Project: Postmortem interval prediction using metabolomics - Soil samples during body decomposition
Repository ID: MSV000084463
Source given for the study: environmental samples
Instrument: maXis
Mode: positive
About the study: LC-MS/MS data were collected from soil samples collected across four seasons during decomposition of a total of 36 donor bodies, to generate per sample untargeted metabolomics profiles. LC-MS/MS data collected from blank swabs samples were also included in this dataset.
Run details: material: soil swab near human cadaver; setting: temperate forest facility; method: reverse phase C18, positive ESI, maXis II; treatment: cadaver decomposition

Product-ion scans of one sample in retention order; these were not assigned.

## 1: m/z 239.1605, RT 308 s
mz,intensity
239.1601,999
163.0755,609
164.0730,97
105.0291,89
106.0369,60
233.1098,57
163.0415,57
117.0669,48
181.0885,47
104.9894,45
221.1049,39
139.0809,39
153.0914,35
107.0814,33
224.0449,33
109.1039,30
117.0819,30
121.0660,28
113.0452,26
123.0834,26
122.1067,24
163.0057,23
105.0634,18

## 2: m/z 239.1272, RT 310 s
mz,intensity
163.0732,999
164.0778,280
117.0926,239
163.0332,98
105.0332,97
211.1667,84
237.1523,71
180.1343,68
123.0140,58
191.1557,56
237.1098,54
161.0956,53
221.2119,51
99.0508,49
155.0968,48
97.0238,41
221.1443,35
171.9490,30

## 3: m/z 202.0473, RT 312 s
mz,intensity
202.0452,999
185.1524,137
109.0998,99
87.0237,91
99.0755,88
132.1043,75
141.1246,74
150.9824,74
162.0350,59
183.1243,42
183.1656,20

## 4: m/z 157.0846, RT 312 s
mz,intensity
157.0840,999
111.0823,136
110.1084,129
139.1145,49

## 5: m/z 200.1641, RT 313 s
mz,intensity
182.1540,999
75.1000,933
85.0599,819
97.0672,819
164.0763,819
123.0781,802
187.1232,802
99.0790,475
159.1446,393
97.0973,311

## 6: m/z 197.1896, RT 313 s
mz,intensity
197.1867,999
129.0955,173
99.0845,146
95.0851,140
107.0765,134
141.1059,113
181.0996,111
137.1358,105
179.1032,105
127.1107,96
97.1028,79
168.0412,29

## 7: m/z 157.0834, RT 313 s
mz,intensity
157.0839,999
107.0887,310
110.0924,259
108.0892,251
95.0838,241
111.0771,146
135.9396,146
109.0933,139

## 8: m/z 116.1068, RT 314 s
mz,intensity
116.1055,999
115.0680,226
116.0827,127
115.0964,122

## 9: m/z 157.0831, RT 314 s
mz,intensity
157.0854,999
139.0991,171
101.0647,137
110.1039,114
106.0398,109
117.0965,72

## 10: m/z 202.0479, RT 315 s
mz,intensity
202.0449,999
185.1151,131
157.1538,105
113.0865,104
174.0430,65
107.0773,55
184.0640,50
99.0836,47

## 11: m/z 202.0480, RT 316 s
mz,intensity
202.0488,999
185.1149,105
183.0939,74
99.0841,67
114.0801,62
153.0830,61

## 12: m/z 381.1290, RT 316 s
mz,intensity
381.1253,999
379.2084,135
379.1493,72
219.1638,70
183.1015,67
243.0954,57
333.1583,52
99.0440,49
153.1208,46
148.0675,44
163.0990,43
364.2395,42
227.1478,41
95.0344,41
179.0763,40
249.1519,38
295.0827,38
166.9640,37
365.2350,37
224.1589,36
157.0818,34
239.1047,34
209.0904,33
379.2460,33
149.1373,33
245.0229,33
221.0714,30
223.1416,30

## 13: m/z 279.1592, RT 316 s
mz,intensity
279.1551,999
277.1609,270
179.1445,237
263.2052,217
135.1166,203
123.0479,200
277.2222,200
267.0668,189
94.0758,184
177.1251,173
261.2036,167
233.1978,164
222.0675,161
112.0764,159
152.1088,159
207.0932,147
93.0670,142
121.0891,142
137.1006,139
219.1780,134
218.1136,117
243.2157,117
277.1988,106
261.1068,97
147.0893,95
173.1400,89
238.1468,83
263.2343,78

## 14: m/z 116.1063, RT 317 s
mz,intensity
116.1085,999
99.2380,27

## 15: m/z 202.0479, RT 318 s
mz,intensity
202.0474,999
83.0797,99
141.0589,83
169.0379,81
183.1364,70
185.1581,64

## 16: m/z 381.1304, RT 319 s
mz,intensity
183.1004,999
237.0694,881
152.1474,702
163.0748,702
291.1400,702
157.0332,673
379.1585,673
245.0615,663
190.1333,653
169.1462,614
361.1815,594
362.2215,574
243.1077,564
285.2118,564
192.1290,554
229.0396,554
107.0839,524
265.2243,515
253.1948,505
259.2123,495
365.8407,495
371.1293,495
163.1084,485
185.0350,485
251.0173,485
167.0557,455
223.0271,455
240.0869,455

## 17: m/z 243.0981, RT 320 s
mz,intensity
207.1769,999
187.1168,818
125.0963,752
109.1102,666
222.1892,590
99.0802,561
97.1052,514
193.0266,504
217.0775,485
221.0806,466
227.1546,447
232.0903,438
207.1370,428
183.0971,381
139.1108,362
235.0906,333
209.1990,323
180.1595,305
141.0758,228
83.0438,114
207.1021,114

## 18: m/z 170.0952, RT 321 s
mz,intensity
81.0717,999
123.1162,742
151.1174,632
170.0991,595
95.0499,531
95.0859,495
99.0477,486
153.0942,440
133.0519,394
151.1512,110

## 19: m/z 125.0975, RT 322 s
mz,intensity
125.0977,999
99.0856,123
101.9982,123
107.0387,111
107.1339,55
107.0850,30

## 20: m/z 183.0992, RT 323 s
mz,intensity
183.0955,999
137.0501,170
123.0814,118

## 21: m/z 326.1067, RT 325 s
mz,intensity
149.0612,999
105.0341,923
150.0379,605
307.2150,515
225.0562,399
137.1045,383
304.0621,368
123.1276,358
85.0683,333
155.1037,333
245.1839,333
308.2268,333
291.2322,328
252.2136,323
226.0613,308
269.0821,298
193.1292,293
167.0784,282
275.1927,278
290.1716,278
307.2656,272
209.1494,267
267.2397,267
95.0801,232
173.9855,227
226.1449,227
153.0968,222
276.1902,217

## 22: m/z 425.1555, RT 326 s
mz,intensity
425.1553,999
149.0579,113
205.1627,73
383.2508,72
123.1243,57
335.0809,56
347.2230,55
390.2742,52
239.1694,51
95.0818,49
381.2687,49
423.1744,44
384.7955,43
101.0812,43
110.1040,43
109.0977,42
152.9922,42
162.9862,41
182.9958,41
259.0891,40
306.1927,40
105.0310,39
114.0912,38
133.1068,38
144.0456,38
202.1580,38
275.1735,37
301.1843,37

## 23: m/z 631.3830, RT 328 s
mz,intensity
149.0587,999
281.2462,332
315.1174,298
299.2562,297
150.0616,146
337.1023,91
245.2273,69
317.2631,68
282.2460,53
299.2109,39
316.1304,39
317.2303,37
246.2280,28
300.2333,27
263.2325,27
179.1427,25
315.2480,25
105.0306,23
295.2344,21
169.1230,21
253.2549,20
317.1225,20

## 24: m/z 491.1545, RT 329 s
mz,intensity
334.0904,999
475.1074,447
149.0605,360
105.0316,324
453.3276,304
407.3308,210
267.0600,188
454.3471,177
371.0701,158
435.3175,151
197.0146,125
285.0588,124
160.9815,112
372.0941,109
201.1640,108
335.0982,106
489.3518,97
150.0598,93
345.0768,93
488.3313,93
337.0990,83
389.0783,83
455.3182,81
121.0966,79
166.1078,74
239.1235,73
213.1638,68
177.1610,67

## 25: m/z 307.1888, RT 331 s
mz,intensity
307.1852,999
147.1215,84
273.1925,76
239.1625,75
151.1128,69
249.1289,65
248.1023,62
271.1743,62
90.0325,59
181.1242,56
239.0820,56
160.9956,55
291.1764,55
305.2456,55
291.2217,54
289.1388,53
193.1176,50
137.0951,45
305.1472,44
223.0683,43
259.1628,43
267.1650,40
127.0825,38
271.1987,38
280.2147,32
161.1352,20
263.2957,14

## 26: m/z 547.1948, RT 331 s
mz,intensity
337.1026,999
338.1057,265
233.0845,148
545.3354,101
262.0969,55
339.1013,42
336.1142,41
307.1855,40
123.1193,39
530.3608,39
282.1106,37
309.1895,35
105.0329,34
545.1918,34
207.0854,32
294.0602,32
308.1856,32
231.1212,31
528.3418,30
339.0797,29
151.1030,29
241.0754,29
313.2194,27
369.1868,26
123.0324,25
317.1390,25
166.0927,25
197.0193,24

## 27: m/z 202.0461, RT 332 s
mz,intensity
202.0493,999
142.1379,126
197.0538,92
183.1770,77
198.0919,76
95.9986,71
165.1280,68

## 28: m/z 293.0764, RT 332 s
mz,intensity
293.0741,999
277.2108,203
291.2036,180
149.0614,128
251.1563,121
215.1483,102
247.1880,96
104.0498,89
175.0927,86
275.1921,83
193.1215,81
291.2628,78
196.1101,73
235.1837,71
178.1316,69
241.1994,69
165.0915,68
162.0569,65
265.2198,63
249.1531,56
265.1836,56
241.1028,53
217.1837,50
273.1330,50
139.0757,49
274.2122,49
119.0741,46
262.1240,43

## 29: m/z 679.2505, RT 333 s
mz,intensity
365.1335,999
337.1043,609
366.1352,232
338.1070,124
365.2347,62
365.1970,34
338.0672,31
677.3597,21

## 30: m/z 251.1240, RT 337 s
mz,intensity
251.1267,999
217.0752,62
206.1616,58
143.0992,52
233.1029,47
235.1925,46
93.0735,45
232.1137,41
135.1173,38
192.1457,37
233.1931,32
233.1525,29
169.1259,20
194.1729,10

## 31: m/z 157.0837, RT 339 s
mz,intensity
157.0850,999
101.0223,411
139.1021,346
111.0829,298
97.0669,205
143.1047,197
122.1021,161

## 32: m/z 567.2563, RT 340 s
mz,intensity
337.1052,999
338.1065,183
335.2177,113
337.2368,70
339.1106,29
336.2198,22

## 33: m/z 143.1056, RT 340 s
mz,intensity
143.1047,999
125.0942,693
107.0877,291
97.1032,186
126.0857,144
111.1225,76
79.0585,56
125.0655,48

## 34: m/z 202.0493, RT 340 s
mz,intensity
87.0242,999
159.1165,875
184.2053,862
187.0965,643

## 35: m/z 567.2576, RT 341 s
mz,intensity
337.1032,999
338.1087,187
335.2161,103
336.2302,35
565.3597,34
337.2403,22

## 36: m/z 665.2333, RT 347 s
mz,intensity
337.0998,999
351.1223,615
352.1269,245
663.4328,243
351.0731,169
338.1122,123
353.1152,105
338.0850,98
345.1853,94
663.3855,87
339.1065,85
349.2269,80
239.1373,79
662.4607,69
359.1180,65
337.0521,60
369.2170,55
95.0905,54
297.0348,54
351.2463,53
201.1094,52
354.2238,51
365.1817,51
173.1208,50
407.3488,50
244.2225,47
351.2126,47
381.1425,47

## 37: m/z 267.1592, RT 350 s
mz,intensity
211.1104,999
249.1776,576
155.0531,505
251.2010,429
175.1432,400
129.0828,394
220.1813,370
174.0944,364
211.0827,347
160.9884,341
98.9850,311
249.1371,300
207.1727,294
223.1986,294
249.2197,276
231.2128,270
250.1860,259
239.2269,253
251.1507,247
151.1149,241
181.1522,241
233.1687,223
171.1209,194
227.2121,182
91.1287,153

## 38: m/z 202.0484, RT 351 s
mz,intensity
202.0473,999
156.0444,85
175.0519,84
196.9868,64

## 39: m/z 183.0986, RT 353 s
mz,intensity
183.1003,999
178.9806,104
95.0816,102
164.1385,100
181.1371,94
156.1285,75
159.9736,46

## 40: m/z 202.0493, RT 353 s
mz,intensity
98.9636,999
188.0652,982
177.9846,593

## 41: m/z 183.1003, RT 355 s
mz,intensity
177.9739,999
156.1411,955
99.0809,880
159.9699,745
159.9357,477

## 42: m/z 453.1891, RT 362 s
mz,intensity
453.1876,999
123.0813,93
437.3378,84
217.1560,82
451.2699,64
161.0841,61
183.1014,51
177.1263,48
230.9807,46
433.3183,46
435.2593,46
407.3321,45
163.1153,44
295.2333,42
419.2978,41
160.1118,40
176.1514,40
207.1497,40
203.1780,38
257.2108,38
297.1689,38
437.2917,38
249.0634,37
273.1454,37
409.2591,37
163.0679,36
193.1578,36
438.3484,36

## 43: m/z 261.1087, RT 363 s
mz,intensity
261.1051,999
221.1617,91
123.0652,84
111.0874,83
189.1667,83
227.1451,72
245.2255,65
107.0755,62
237.0712,60
195.1799,56
91.0572,35
109.1037,24
180.1213,23

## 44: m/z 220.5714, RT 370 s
mz,intensity
105.0340,999
163.0742,917
197.0094,340
215.0284,310
217.0703,250
104.9654,228
196.9384,224
97.0648,207
203.0031,198
216.9958,181
154.9597,112
200.9883,108
184.8295,86

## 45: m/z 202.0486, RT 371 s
mz,intensity
202.0493,999
181.0245,90
97.1050,68
162.0295,65
163.0836,58
127.0758,54

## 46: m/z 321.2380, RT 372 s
mz,intensity
321.2391,999
319.2344,47
281.2577,46
263.2281,37
291.2010,36
111.1209,33
151.0764,29
211.0826,29
149.0605,28
303.1714,28
205.1884,27
147.1088,26
89.0612,26
252.1706,25
319.7297,24
135.1113,23
141.1272,23
245.2287,22
303.2185,22
189.8319,22
303.2539,20
319.1890,19
134.0703,18
273.1509,18
281.2325,18
155.1077,18
305.2239,18
223.1053,17

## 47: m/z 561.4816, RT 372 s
mz,intensity
561.4861,999
307.2621,70
405.3714,64
419.3899,57
543.4767,55
293.2510,44
177.1276,36
277.2483,33
209.1483,31
559.3143,31
431.3396,31
321.2830,28
179.1786,27
315.2655,27
201.1385,26
431.3607,25
559.3444,25
319.2564,25
159.1111,24
308.2741,24
433.3815,23
263.1985,23
483.3228,22
449.3554,22
404.3305,21
544.4788,20
423.2738,19
337.1021,19

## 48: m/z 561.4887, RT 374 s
mz,intensity
561.4841,999
261.1116,95
543.4742,70
109.1051,65
307.2592,62
431.3925,56
559.3715,55
559.3126,55
337.2101,53
89.0623,49
435.3143,49
515.3091,48
544.4941,45
371.2429,43
403.3246,43
171.1135,42
125.0841,42
337.0957,41
293.2294,40
379.2495,39
305.1714,38
366.1451,38
145.0997,37
135.1241,37
235.1577,37
495.2596,37
263.2785,36
335.1892,36

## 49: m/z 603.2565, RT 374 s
mz,intensity
365.1363,999
261.1083,164
366.1390,129
601.4589,56
291.2309,48
366.0955,45
133.0905,45
367.1457,44
121.0583,35
601.3702,34
262.1176,33
311.2065,31
337.1082,29
321.2428,25
265.1357,23
177.1133,23
262.1009,22
366.0670,22
304.1945,22
365.0479,21
601.5086,20

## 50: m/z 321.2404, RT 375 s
mz,intensity
319.2299,999
95.0858,522
299.0536,451
230.1449,445
303.2372,419
124.1543,380
121.0205,361
305.2115,354
155.1218,342
177.0875,342
257.1250,342
211.1006,322
287.2355,322
161.1353,309
275.1507,264
281.2365,264
137.0958,258
273.1875,258
318.2174,232
319.1852,232
319.1512,213
261.0971,206
305.2406,206
296.9496,180
319.2954,180
300.0704,161
277.7058,142

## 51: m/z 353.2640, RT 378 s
mz,intensity
353.2614,999
351.2138,121
351.2628,99
151.1038,91
97.0639,82
222.0572,78
149.0943,76
234.0502,68
336.2346,65
282.1289,63
331.2732,62
109.1101,59
186.9566,55
123.1246,54
331.2958,54
295.1143,53
309.1610,47
338.2174,47
279.2131,42
311.0727,38
111.1087,37
328.2405,32
